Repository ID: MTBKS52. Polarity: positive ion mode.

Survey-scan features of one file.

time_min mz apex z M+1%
17.49 599.514 4.1e1 - -
17.49 544.480 3.7e1 - -
17.49 500.511 2.5e1 - -
17.49 483.467 2.1e1 - -
17.49 583.461 1.4e1 - -
17.49 1346.622 1.1e1 - -
17.50 577.535 7.0e1 - -
17.50 406.324 5.2e1 - -
17.50 764.534 3.6e1 - -
17.50 741.868 2.8e1 - -
17.50 743.691 2.3e1 - -
17.50 341.263 2.1e1 - -
17.50 102.123 1.5e1 - -
17.51 534.486 6.5e1 - -
17.51 600.535 6.3e1 - -
17.51 589.527 6.0e1 - -
17.51 730.693 5.2e1 - -
17.51 733.703 2.8e1 - -
17.51 611.618 5.9e1 - -
17.51 587.509 5.0e1 - -
17.51 724.667 3.0e1 - -
17.51 711.645 3.0e1 - -
17.51 772.740 2.6e1 - -
17.51 393.284 2.6e1 - -
17.51 493.425 2.6e1 - -
17.51 1074.739 2.2e1 - -
17.51 516.431 2.1e1 - -
17.52 656.599 6.8e1 - -
17.52 575.508 6.2e1 - -
17.52 561.502 6.2e1 - -
17.52 642.580 5.9e1 - -
17.52 597.599 4.5e1 - -
17.53 682.622 5.7e1 - -
17.53 718.685 5.5e1 - -
17.53 512.503 5.2e1 - -
17.53 683.613 4.5e1 - -
17.53 613.537 4.3e1 - -
17.53 701.647 4.1e1 - -
17.53 469.909 3.9e1 - -
17.53 494.466 3.5e1 - -
17.53 401.930 2.9e1 - -
17.53 243.944 2.1e1 - -
17.53 326.866 2.0e1 - -
17.54 532.464 6.6e1 - -
17.54 659.610 6.1e1 - -
17.54 643.576 6.1e1 - -
17.54 508.478 5.6e1 - -
17.54 583.595 4.9e1 - -
17.54 535.477 4.6e1 - -
17.54 717.673 3.9e1 - -
17.54 518.454 3.7e1 - -
17.54 756.721 3.4e1 - -
17.54 612.633 3.0e1 - -
17.54 481.437 2.5e1 - -
17.54 775.755 2.0e1 - -
17.54 555.458 1.9e1 - -
17.55 600.543 6.6e1 - -
17.55 626.559 4.3e1 - -
17.55 545.464 4.3e1 - -
17.55 519.459 2.8e1 - -
17.55 486.485 2.5e1 - -
17.55 466.427 2.1e1 - -
17.56 678.662 6.7e1 - -
17.56 671.614 6.5e1 - -
17.56 720.722 4.8e1 1 66
17.56 539.514 4.7e1 - -
17.56 542.544 4.2e1 - -
17.56 570.481 4.2e1 - -
17.56 625.633 3.8e1 - -
17.56 338.334 2.5e1 - -
17.56 407.331 2.0e1 - -
17.56 551.522 6.3e1 - -
17.56 157.082 6.0e1 - -
17.56 406.332 3.4e1 - -
17.56 511.488 3.1e1 - -
17.57 480.446 2.9e1 - -
17.58 641.571 5.1e1 - -
17.58 523.492 4.7e1 - -
17.58 1023.724 1.9e1 - -
17.59 629.549 5.7e1 - -
17.59 547.489 4.6e1 - -
17.59 197.977 1.4e1 - -
17.60 100.109 5.9e1 - -
17.60 657.602 5.6e1 - -
17.60 730.681 4.7e1 - -
17.60 186.146 2.3e1 - -
17.60 481.450 1.4e1 - -
17.61 685.435 5.7e1 - -
17.61 102.126 5.3e1 - -
17.61 447.899 4.3e1 - -
17.61 686.426 3.5e1 - -
17.61 528.529 3.1e1 - -
17.61 530.837 2.8e1 - -
17.61 107.965 2.0e1 - -
17.61 393.296 1.8e1 - -
17.62 651.643 6.3e1 - -
17.62 567.561 5.0e1 - -
17.62 870.776 4.2e1 - -
17.62 496.474 3.6e1 - -
17.62 537.901 4.3e1 - -
17.62 520.480 4.3e1 - -
17.62 673.874 3.9e1 - -
17.62 938.754 3.7e1 - -
17.62 809.834 3.3e1 - -
17.62 541.532 3.2e1 - -
17.62 1210.683 2.9e1 - -
17.62 729.682 2.8e1 - -
17.62 450.382 1.5e1 - -
17.63 781.171 4.4e1 - -
17.63 741.866 4.3e1 - -
17.63 1006.752 3.6e1 - -
17.63 129.988 2.6e1 - -
17.63 635.871 2.5e1 - -
17.63 681.716 2.3e1 - -
17.63 721.734 1.7e1 - -
17.64 661.628 5.4e1 - -
17.64 469.917 5.3e1 - -
17.64 726.660 3.6e1 - -
17.64 1142.716 3.3e1 - -
17.64 1149.783 3.2e1 - -
17.64 855.807 2.9e1 - -
17.64 143.064 1.8e1 - -
17.65 1110.763 6.7e1 - -
17.65 591.553 6.6e1 - -
17.65 877.812 4.7e1 - -
17.65 1246.742 4.2e1 - -
17.65 406.324 3.3e1 - -
17.65 507.455 2.9e1 - -
17.65 494.455 2.5e1 - -
17.65 1081.778 2.2e1 - -
17.66 663.630 7.1e1 - -
17.66 431.916 2.3e1 - -
17.67 700.659 6.1e1 - -
17.67 718.714 6.1e1 - -
17.67 526.527 5.9e1 - -
17.67 587.508 4.6e1 - -
17.67 1178.768 3.9e1 - -
17.67 717.679 3.5e1 - -
17.67 129.984 3.2e1 - -
17.67 294.937 2.7e1 - -
17.67 495.458 2.4e1 - -
17.67 772.752 2.1e1 - -
17.67 326.874 1.9e1 - -
17.67 643.571 6.0e1 - -
17.67 744.710 4.5e1 - -
17.67 539.520 4.4e1 - -
17.67 572.495 3.9e1 - -
17.67 515.878 2.1e1 - -
17.68 577.537 6.6e1 - -
17.68 677.659 6.6e1 - -
17.68 573.507 4.5e1 - -
17.68 492.440 2.4e1 - -
17.69 690.667 6.8e1 - -
17.69 708.710 4.8e1 - -
17.69 506.461 3.3e1 - -
17.69 722.739 3.2e1 - -
17.69 774.758 2.6e1 - -
17.69 341.257 1.6e1 - -
17.70 617.571 6.3e1 - -
17.70 671.605 6.3e1 - -
17.70 553.540 6.1e1 - -
17.70 706.683 5.9e1 - -
17.70 699.628 4.9e1 - -
17.70 525.504 3.7e1 - -
17.70 758.711 3.2e1 - -
17.71 603.547 6.7e1 - -
17.71 686.631 6.5e1 - -
17.71 563.515 6.0e1 - -
17.71 613.537 4.9e1 - -
17.71 556.550 4.8e1 - -
17.71 547.488 4.6e1 - -
17.71 533.476 4.2e1 - -
17.71 710.666 4.1e1 - -
17.71 738.675 3.5e1 - -
17.71 468.439 2.6e1 - -
17.71 1081.793 2.3e1 - -
17.71 1217.745 2.1e1 - -
17.72 628.565 6.9e1 - -
17.72 657.597 6.3e1 - -
17.72 589.532 5.9e1 - -
17.72 569.562 5.3e1 - -
17.72 685.632 5.2e1 - -
17.72 555.558 4.2e1 - -
17.72 708.491 3.0e1 - -
17.72 242.923 2.6e1 - -
17.72 490.442 2.1e1 - -
17.73 677.644 6.4e1 - -
17.73 629.555 6.2e1 - -
17.73 600.539 6.2e1 - -
17.73 689.658 5.6e1 - -
17.73 597.604 4.8e1 - -
17.73 539.525 4.8e1 - -
17.73 641.565 4.7e1 - -
17.73 712.661 4.6e1 - -
17.73 750.731 3.6e1 - -
17.73 675.640 6.7e1 - -
17.73 546.490 6.1e1 - -
17.73 643.579 5.6e1 - -
17.73 611.621 5.4e1 - -
17.73 535.487 5.1e1 - -
17.73 570.582 4.4e1 - -
17.73 726.675 3.5e1 - -
17.73 519.459 2.9e1 - -
17.73 530.460 2.7e1 - -
17.73 529.424 2.6e1 - -
17.74 642.585 6.9e1 - -
17.74 565.534 6.8e1 - -
17.74 560.507 6.7e1 - -
17.74 698.651 5.7e1 - -
17.74 573.503 5.4e1 - -
17.74 703.669 4.7e1 - -
17.74 605.886 3.6e1 - -
17.74 1042.775 3.6e1 - -
17.74 521.474 3.5e1 - -
17.74 406.332 3.3e1 - -
17.74 243.940 2.3e1 - -
17.75 673.633 6.8e1 - -
17.75 551.521 6.7e1 - -
17.75 684.632 6.4e1 - -
17.75 575.514 6.1e1 - -
17.75 729.679 3.1e1 - -
17.76 670.609 7.0e1 - -
17.76 700.648 6.7e1 - -
17.76 615.553 6.3e1 - -
17.76 691.654 5.4e1 - -
17.76 667.574 3.9e1 - -
17.76 558.494 3.7e1 - -
17.76 413.264 3.6e1 - -
17.76 486.490 2.9e1 - -
17.76 491.428 2.0e1 - -
17.76 513.525 2.0e1 - -
17.76 143.067 1.6e1 - -
17.77 617.567 7.1e1 - -
17.77 659.608 6.9e1 - -
17.77 508.469 5.4e1 - -
17.77 625.629 4.5e1 - -
17.77 506.454 3.4e1 - -
17.77 482.452 3.1e1 - -
17.77 447.897 2.9e1 - -
17.77 787.822 2.3e1 - -
17.77 753.678 2.0e1 - -
17.78 701.653 5.2e1 - -
17.78 572.504 4.5e1 - -
17.78 542.556 3.8e1 - -
17.78 115.084 7.0e1 - -
17.81 458.813 6.6e1 - -
17.82 121.957 5.4e1 - -
17.82 399.804 2.7e1 - -
17.83 479.707 2.9e1 - -
17.83 137.961 5.4e1 - -
17.83 287.877 4.2e1 - -
17.83 178.990 3.8e1 - -
17.84 259.883 6.2e1 - -
17.84 124.955 3.2e1 - -
17.84 108.960 2.2e1 - -
17.85 254.908 5.8e1 - -
17.86 122.962 1.5e1 - -
17.87 425.761 4.6e1 - -
17.88 313.806 4.3e1 - -
17.88 253.902 4.1e1 - -
17.88 527.664 1.3e1 - -
17.89 174.955 5.5e1 - -
17.89 133.926 4.7e1 - -
17.89 294.867 3.9e1 - -
17.89 360.802 2.3e1 - -
17.89 109.017 1.6e1 - -
17.89 320.871 6.4e1 - -
17.89 404.800 2.1e1 - -
17.90 477.702 1.2e1 - -
17.91 112.957 6.6e1 - -
17.91 163.987 2.2e1 - -
17.91 108.961 1.7e1 - -
17.91 137.989 1.7e1 - -
17.92 171.989 6.3e1 - -
17.92 304.888 5.5e1 - -
17.92 453.777 4.9e1 - -
17.92 143.961 3.6e1 - -
17.92 137.984 3.6e1 - -
17.92 260.866 2.7e1 - -
17.92 163.992 2.1e1 - -
17.92 521.719 1.4e1 - -
17.92 328.888 1.4e1 - -
17.93 157.994 1.4e1 - -
17.94 142.961 6.7e1 - -
17.94 263.867 2.6e1 - -
17.94 125.471 2.3e1 - -
17.94 155.981 2.1e1 - -
17.94 110.517 3.1e1 - -
17.94 183.982 1.7e1 - -
17.95 146.980 2.5e1 - -
17.95 500.741 1.7e1 - -
17.96 305.861 5.5e1 - -
17.96 309.844 3.1e1 - -
17.96 133.970 2.5e1 - -
17.96 300.882 2.4e1 - -
17.96 422.767 1.8e1 - -
17.96 166.441 9.1e0 - -
17.97 350.865 3.4e1 - -
17.97 133.969 2.3e1 - -
17.97 153.947 2.3e1 - -
17.97 129.949 1.3e1 - -
17.98 185.956 4.9e1 - -
17.98 145.925 3.4e1 - -
17.98 121.959 1.0e1 - -
17.99 607.655 1.9e1 - -
17.99 232.939 1.7e1 - -
17.99 136.457 1.4e1 - -
17.99 103.957 1.3e1 - -
17.99 560.656 1.1e1 - -
17.99 611.605 1.1e1 - -
18.00 263.854 2.4e1 - -
18.00 652.643 1.9e1 - -
18.00 270.886 1.7e1 - -
18.00 191.925 1.7e1 - -
18.00 225.892 1.5e1 - -
18.00 223.912 2.8e1 - -
18.00 125.467 2.6e1 - -
18.00 415.748 2.5e1 - -
18.01 386.824 5.0e1 1 42
18.01 455.758 3.3e1 - -
18.01 134.471 1.7e1 - -
18.01 339.836 1.5e1 - -
18.01 164.448 1.2e1 - -
18.01 176.974 1.2e1 - -
18.02 310.842 6.3e1 - -
18.02 210.919 4.7e1 - -
18.02 185.915 2.4e1 - -
18.02 127.454 2.1e1 - -
18.02 306.861 1.9e1 - -
18.02 554.714 1.0e1 - -
18.03 142.962 6.3e1 - -
18.03 414.738 6.1e1 - -
18.03 165.445 4.8e1 - -
18.03 607.646 2.5e1 - -
18.03 133.969 2.3e1 - -
18.04 414.743 6.0e1 - -
18.04 131.966 2.3e1 - -
18.04 153.941 2.0e1 - -
18.04 111.518 1.7e1 - -
18.04 451.784 1.4e1 - -
18.05 112.015 2.4e1 - -
18.05 301.834 1.6e1 - -
18.05 431.745 1.2e1 - -
18.05 112.956 5.3e1 - -
18.05 131.971 2.2e1 - -
18.05 206.425 1.1e1 - -
18.06 115.967 3.7e1 - -
18.06 110.517 2.3e1 - -
18.07 172.955 1.5e1 - -
18.07 165.948 1.3e1 - -
18.08 122.964 1.3e1 - -
18.08 500.733 1.2e1 - -
18.08 454.774 9.1e0 - -
18.09 151.951 1.5e1 - -
18.09 462.728 1.0e1 - -
18.10 303.877 2.8e1 - -
18.10 104.955 1.3e1 - -
18.10 206.426 9.1e0 - -
18.11 363.781 2.6e1 - -
18.11 134.472 1.2e1 - -
18.11 127.451 9.1e0 - -
18.11 293.839 6.5e1 - -
18.11 143.960 4.6e1 - -
18.12 293.843 5.6e1 - -
18.12 467.705 9.1e0 - -
18.13 136.461 9.2e0 - -
18.14 139.963 6.4e1 - -
18.14 305.870 3.3e1 - -
18.14 363.788 3.1e1 - -
18.14 304.891 2.0e1 - -
18.14 156.967 1.8e1 - -
18.14 144.932 1.8e1 - -
18.14 172.949 1.0e1 - -
18.15 143.956 4.5e1 - -
18.15 275.883 2.1e1 - -
18.15 415.757 1.8e1 - -
18.15 131.970 1.5e1 - -
18.15 455.778 1.4e1 - -
18.15 562.657 9.7e0 - -
18.15 117.964 9.5e0 - -
18.16 406.769 1.1e1 - -
18.16 100.507 2.0e1 - -
18.16 112.012 1.7e1 - -
18.16 126.967 1.5e1 - -
18.17 408.780 3.9e1 - -
18.17 100.504 2.1e1 - -
18.17 416.753 1.3e1 - -
18.18 115.966 4.5e1 - -
18.18 334.862 4.1e1 - -
18.19 236.940 1.4e1 - -
18.20 287.885 4.2e1 - -
18.20 117.937 2.7e1 - -
18.20 300.889 1.2e1 - -
18.20 480.723 9.1e0 - -
18.21 310.846 4.1e1 - -
18.22 131.925 1.4e1 - -
18.22 176.972 8.8e0 - -
18.23 210.915 1.5e1 - -
18.24 112.015 1.2e1 - -
18.25 144.935 1.5e1 - -
